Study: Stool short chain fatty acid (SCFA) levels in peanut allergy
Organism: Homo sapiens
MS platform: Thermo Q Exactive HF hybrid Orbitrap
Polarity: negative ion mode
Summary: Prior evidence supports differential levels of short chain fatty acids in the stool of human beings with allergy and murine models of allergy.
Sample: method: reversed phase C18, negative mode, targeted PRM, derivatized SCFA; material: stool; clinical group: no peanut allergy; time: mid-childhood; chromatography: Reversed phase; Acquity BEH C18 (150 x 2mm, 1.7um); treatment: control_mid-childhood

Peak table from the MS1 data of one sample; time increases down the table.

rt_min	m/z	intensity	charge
8.94	180.0884	2.6e4	-
8.94	305.1370	2.4e4	-
8.94	214.8326	2.1e4	-
8.94	187.0386	2.5e4	-
8.95	200.0825	2.5e4	-
8.95	300.1104	2.4e4	-
8.95	310.1165	2.3e4	-
8.95	170.0119	2.1e4	-
8.95	213.0548	3.0e4	-
8.95	251.0899	2.7e4	-
8.97	275.9187	3.5e4	-
8.97	154.9178	2.4e4	-
8.97	299.9192	1.8e4	-
8.98	205.9372	3.0e4	-
8.98	455.0961	2.3e4	-
8.98	254.0685	3.4e4	-
8.98	263.0787	2.9e4	-
8.98	209.0828	2.8e4	-
8.99	174.0300	4.7e4	-
8.99	159.0402	4.7e4	-
8.99	337.1534	3.8e4	-
8.99	200.0825	3.7e4	-
8.99	209.0577	3.7e4	-
8.99	241.0498	3.5e4	-
8.99	212.9826	3.3e4	-
8.99	199.0833	3.1e4	-
8.99	350.1484	3.1e4	-
8.99	363.1328	3.0e4	-
8.99	311.1012	3.0e4	-
8.99	195.9766	3.6e4	-
8.99	229.1092	3.3e4	-
8.99	174.0246	3.1e4	-
8.99	322.1167	2.4e4	-
8.99	154.9415	2.3e4	-
9.00	199.0822	3.4e4	-
9.01	318.1321	4.6e4	-
9.01	331.1163	4.2e4	-
9.01	177.0663	3.6e4	-
9.02	265.1058	3.9e4	-
9.02	367.1275	3.8e4	-
9.02	326.1010	3.5e4	-
9.02	362.1486	3.4e4	-
9.02	263.1150	3.3e4	-
9.02	341.1481	3.2e4	-
9.02	229.1204	2.8e4	-
9.02	293.1006	4.1e4	-
9.02	322.1422	4.0e4	-
9.02	216.0775	4.0e4	-
9.02	281.0794	3.9e4	-
9.02	266.0795	3.5e4	-
9.02	298.1422	3.2e4	-
9.02	225.0549	3.1e4	-
9.03	198.0414	4.4e4	-
9.03	317.1368	4.4e4	-
9.03	348.1328	4.2e4	-
9.03	163.0254	3.8e4	-
9.03	317.1005	3.8e4	-
9.03	153.0490	3.7e4	-
9.03	265.1209	3.6e4	-
9.03	352.1166	3.3e4	-
9.03	281.0896	3.2e4	-
9.03	347.1376	2.9e4	-
9.03	378.1436	2.8e4	-
9.03	193.0362	2.7e4	-
9.03	205.0920	4.0e4	-
9.03	295.1314	3.4e4	-
9.03	238.1097	3.3e4	-
9.03	346.1270	3.3e4	-
9.03	185.0663	2.7e4	-
9.03	221.0870	2.7e4	-
9.03	356.1479	2.6e4	-
9.04	233.9845	3.6e4	-
9.04	175.0507	3.2e4	-
9.04	230.0784	3.2e4	-
9.04	301.1420	3.1e4	-
9.04	151.0252	2.8e4	-
9.05	365.1481	4.4e4	-
9.05	280.1317	4.0e4	-
9.05	180.0520	3.9e4	-
9.05	213.0628	3.9e4	-
9.05	171.0402	3.2e4	-
9.05	343.1273	3.2e4	-
9.05	188.0673	3.1e4	-
9.05	357.1431	3.0e4	-
9.05	171.0767	2.6e4	-
9.06	305.1369	3.3e4	-
9.06	196.0834	3.4e4	-
9.06	178.9771	3.0e4	-
9.08	318.1213	2.9e4	-
9.09	336.1218	4.3e4	-
9.09	172.0720	4.3e4	-
9.09	233.0871	4.0e4	-
9.09	269.0896	3.8e4	-
9.09	366.1434	3.5e4	-
9.09	363.1328	3.3e4	-
9.09	262.0848	2.8e4	-
9.09	324.1326	2.6e4	-
9.09	355.1276	4.1e4	-
9.09	199.0388	3.3e4	-
9.09	174.0859	3.3e4	-
9.10	281.9502	3.8e4	-
9.10	258.9159	3.3e4	-
9.10	275.9186	3.3e4	-
9.10	212.8344	2.5e4	-
9.13	213.0628	2.9e4	-
9.13	187.0386	2.3e4	-
9.13	180.0884	4.6e4	-
9.13	264.0740	4.6e4	-
9.13	291.1113	4.3e4	-
9.13	369.1431	4.2e4	-
9.13	209.0577	3.9e4	-
9.13	267.1180	3.8e4	-
9.13	259.1314	3.7e4	-
9.13	188.0673	3.7e4	-
9.13	229.0922	3.7e4	-
9.13	161.0654	3.6e4	-
9.13	281.1268	3.5e4	-
9.13	347.1377	3.4e4	-
9.13	160.0872	3.3e4	-
9.13	329.1370	3.3e4	-
9.13	292.1318	3.2e4	-
9.14	205.9367	4.4e4	-
9.14	266.1049	4.4e4	-
9.14	346.1271	3.4e4	-
9.14	352.1278	3.0e4	-
9.14	232.9146	3.0e4	-
9.14	238.9316	2.3e4	-
9.15	304.1166	4.1e4	-
9.15	170.0352	3.7e4	-
9.15	300.1104	3.6e4	-
9.15	350.1487	3.4e4	-
9.15	263.1152	2.9e4	-
9.16	260.9164	2.8e4	-
9.16	206.9723	2.5e4	-
9.17	205.9373	3.5e4	-
9.17	316.9479	3.1e4	-
9.17	236.9294	3.1e4	-
9.17	231.0631	3.8e4	-
9.17	318.1321	3.7e4	-
9.17	191.0192	3.3e4	-
9.17	358.1273	2.9e4	-
9.18	255.1101	3.3e4	-
9.18	298.1423	3.1e4	-
9.19	156.0307	3.9e4	-
9.19	202.0812	3.0e4	-
9.19	230.0783	2.9e4	-
9.20	357.1432	3.3e4	-
9.20	334.1170	3.2e4	-
9.20	238.1097	3.2e4	-
9.20	185.0661	2.8e4	-
9.20	218.0568	3.1e4	-
9.21	199.0388	3.3e4	-
9.21	150.0300	2.8e4	-
9.21	378.1436	3.3e4	-
9.21	225.0549	2.7e4	-
9.22	263.1150	2.9e4	-
9.22	232.9146	3.0e4	-
9.23	215.0338	2.7e4	-
9.23	151.0252	3.0e4	-
9.23	195.9766	2.6e4	-
9.24	186.0437	3.6e4	-
9.24	341.1481	3.4e4	-
9.24	356.1479	3.1e4	-
9.24	205.9356	2.6e4	-
9.24	185.0661	2.4e4	-
9.24	173.9255	3.1e4	-
9.24	281.9502	2.7e4	-
9.26	185.0576	4.0e4	-
9.26	251.0686	3.9e4	-
9.26	212.9826	3.3e4	-
9.26	178.9483	3.2e4	-
9.26	310.1166	3.2e4	-
9.27	195.0599	2.9e4	-
9.27	293.1270	4.5e4	-
9.27	358.1273	4.4e4	-
9.27	209.0578	4.4e4	-
9.27	170.0352	4.3e4	-
9.27	209.0828	4.2e4	-
9.27	200.0824	4.2e4	-
9.27	252.0739	4.1e4	-
9.27	277.0947	4.1e4	-
9.27	199.0819	4.0e4	-
9.27	348.1328	4.0e4	-
9.27	322.1423	3.7e4	-
9.27	326.1010	3.6e4	-
9.27	344.1478	3.5e4	-
9.27	202.0816	3.3e4	-
9.28	265.1058	4.4e4	-
9.28	300.1104	4.4e4	-
9.28	216.0775	4.4e4	-
9.28	227.0573	4.3e4	-
9.28	263.0788	4.2e4	-
9.28	210.0517	4.1e4	-
9.28	305.1369	4.0e4	-
9.28	231.0631	3.8e4	-
9.28	254.0685	3.8e4	-
9.28	311.1012	3.7e4	-
9.28	269.0897	3.7e4	-
9.28	266.1049	3.7e4	-
9.28	198.0669	3.6e4	-
9.28	229.0921	3.6e4	-
9.28	241.0499	3.5e4	-
9.28	324.1326	3.4e4	-
9.28	225.0547	2.9e4	-
9.29	233.0870	4.4e4	-
9.31	166.9235	4.5e4	-
9.32	229.1205	4.4e4	-
9.32	298.1423	4.4e4	-
9.32	256.1032	4.2e4	-
9.32	156.0769	4.0e4	-
9.32	185.0666	4.0e4	-
9.32	302.1260	3.7e4	-
9.33	247.0010	4.1e4	-
9.34	180.0883	3.6e4	-
9.34	237.1073	4.1e4	-
9.34	255.1100	3.8e4	-
9.35	307.1162	4.6e4	-
9.35	210.0516	4.6e4	-
9.35	348.1326	4.5e4	-
9.35	159.0556	4.5e4	-
9.35	290.1162	4.3e4	-
9.35	262.0847	4.3e4	-
9.35	198.0415	4.1e4	-
9.35	349.1170	4.1e4	-
9.35	244.1033	4.1e4	-
9.35	290.1009	4.0e4	-
9.35	182.0928	3.7e4	-
9.36	170.0352	4.4e4	-
9.36	161.0559	4.2e4	-
9.37	189.0605	4.8e4	-
9.37	251.0897	4.1e4	-
9.37	175.0506	4.0e4	-
9.37	199.0387	3.7e4	-
9.38	211.0389	4.6e4	-
9.38	176.0224	4.6e4	-
9.38	319.1062	4.0e4	-
9.39	363.0969	3.3e4	-
9.40	285.9087	4.2e4	-
9.40	312.1418	3.8e4	-
9.41	337.1534	4.1e4	-
9.42	241.0499	4.1e4	-
9.43	311.1012	4.7e4	-
9.43	357.1432	4.4e4	-
9.43	172.0720	4.2e4	-
9.43	154.0249	3.9e4	-
9.43	274.1311	3.9e4	-
9.43	315.1325	3.8e4	-
9.43	167.0929	4.6e4	-
9.43	344.1114	4.5e4	-
9.43	252.0738	4.4e4	-
9.43	281.1271	4.4e4	-
9.43	230.0875	4.3e4	-
9.49	285.9087	3.7e4	-
9.49	229.1092	3.8e4	-
9.50	308.1003	3.4e4	-
9.50	159.0401	4.3e4	-
9.50	326.1879	3.5e4	-
9.51	332.1115	3.8e4	-
9.51	356.1478	3.5e4	-
9.51	273.0743	3.4e4	-
9.51	199.0821	4.0e4	-
9.51	352.1277	3.7e4	-
9.51	360.1429	3.4e4	-
9.52	185.0664	4.1e4	-
9.52	334.1171	3.8e4	-
9.52	263.1150	3.5e4	-
9.53	321.1316	3.5e4	-
9.53	381.1432	3.1e4	-
9.54	195.9765	3.3e4	-
9.55	165.0297	4.1e4	-
9.55	310.1168	4.0e4	-
9.55	279.1213	4.6e4	-
9.55	229.0921	4.4e4	-
9.55	188.0226	4.1e4	-
9.55	292.1318	4.0e4	-
9.55	261.0896	3.8e4	-
9.55	349.1170	3.4e4	-
9.56	225.8970	4.0e4	-
9.56	357.1432	4.8e4	-
9.56	367.1275	4.4e4	-
9.56	349.1532	3.6e4	-
9.56	166.0250	3.6e4	-
9.56	324.1326	3.5e4	-
9.57	176.0224	3.4e4	-
9.58	233.9306	3.8e4	-
9.59	200.0824	4.6e4	-
9.59	345.1318	4.4e4	-
9.59	259.1313	4.0e4	-
9.60	300.1104	4.7e4	-
9.60	381.1433	4.6e4	-
9.60	231.0630	4.5e4	-
9.60	326.1010	4.2e4	-
9.60	354.1434	4.2e4	-
9.60	347.1375	4.2e4	-
9.60	213.0627	4.0e4	-
9.60	175.0506	3.9e4	-
9.60	256.1031	4.1e4	-
9.61	263.0787	4.7e4	-
9.61	170.0352	4.7e4	-
9.61	172.0720	4.2e4	-
9.61	358.1272	4.2e4	-
9.61	199.0834	4.1e4	-
9.61	380.1591	4.1e4	-
9.61	321.1317	4.0e4	-
9.61	161.0712	3.9e4	-
9.61	274.1312	3.8e4	-
9.62	205.0919	4.8e4	-
9.63	180.0883	4.1e4	-
9.63	268.1318	3.9e4	-
9.64	297.1286	3.9e4	-
9.65	164.9561	4.3e4	-
9.66	161.0115	4.7e4	-
9.66	188.0226	3.8e4	-
9.68	349.1533	3.8e4	-
9.69	176.0225	4.4e4	-
9.69	298.1423	4.7e4	-
9.69	357.1431	4.3e4	-
9.69	318.1214	4.2e4	-
9.70	233.9845	4.8e4	-
9.70	262.0846	3.6e4	-
9.70	378.1434	3.4e4	-
9.70	295.1312	3.9e4	-
9.70	381.1434	3.6e4	-
9.71	358.1272	4.6e4	-
9.71	345.1320	3.0e4	-
9.72	175.9587	4.7e4	-
9.72	166.9235	4.2e4	-
9.72	199.0833	3.8e4	-
9.73	210.0517	3.6e4	-
9.73	233.9306	4.2e4	-
9.73	261.0742	4.2e4	-
9.73	326.1009	3.8e4	-
9.75	269.0896	4.8e4	-
9.75	161.0114	4.7e4	-
9.75	324.1327	4.6e4	-
9.75	350.1484	4.5e4	-
9.75	256.1033	4.5e4	-
9.75	174.0859	4.4e4	-
9.75	244.1031	4.4e4	-
9.75	260.0902	4.2e4	-
9.75	303.1112	4.2e4	-
9.75	296.1002	3.8e4	-
9.77	163.0253	4.3e4	-
9.78	180.0884	4.7e4	-
9.78	254.0898	4.5e4	-
9.78	210.0992	4.3e4	-
9.78	292.1318	4.3e4	-
9.78	340.1275	3.8e4	-
9.78	332.1115	3.8e4	-
9.78	290.1010	3.8e4	-
9.78	221.0871	3.7e4	-
9.79	194.9238	4.3e4	-
9.79	161.0654	4.1e4	-
9.79	188.0226	3.8e4	-
9.80	175.9587	4.0e4	-
9.80	305.1370	3.9e4	-
9.80	345.1320	3.5e4	-
9.81	326.1878	4.5e4	-
9.81	225.0549	2.9e4	-
9.83	154.0249	4.2e4	-
9.83	212.9826	4.1e4	-
9.84	262.0847	4.8e4	-
9.84	247.1027	4.2e4	-
9.84	380.1592	3.9e4	-
9.84	290.1009	3.8e4	-
9.85	315.1326	4.3e4	-
9.86	319.1062	4.2e4	-
9.88	349.1532	4.4e4	-
9.88	188.0226	4.1e4	-
9.88	302.1259	4.0e4	-
9.88	175.0811	4.0e4	-
9.89	341.1119	4.3e4	-
9.89	203.1045	4.3e4	-
9.90	174.0858	4.7e4	-
9.90	301.1167	3.8e4	-
9.91	230.0873	4.0e4	-
9.91	326.1878	3.8e4	-
9.92	166.0250	4.3e4	-
9.92	334.1271	4.1e4	-
9.93	222.0518	4.5e4	-
9.93	265.1480	3.7e4	-
9.94	323.1012	4.1e4	-
9.94	161.0712	3.9e4	-
9.94	282.1210	4.0e4	-
9.95	244.1031	4.5e4	-
9.96	151.0252	4.1e4	-
9.98	310.9312	3.7e4	-
9.99	154.0249	4.5e4	-
9.99	180.0883	4.3e4	-
9.99	175.0698	4.0e4	-
10.00	268.1205	4.0e4	-
10.04	189.0605	4.5e4	-
10.04	317.1269	4.5e4	-
10.04	185.0656	4.5e4	-
10.04	188.0673	3.9e4	-
10.04	213.0527	3.9e4	-
10.05	301.1419	4.7e4	-
10.05	247.1027	4.0e4	-
10.05	301.1168	4.7e4	-
10.05	168.0559	4.4e4	-
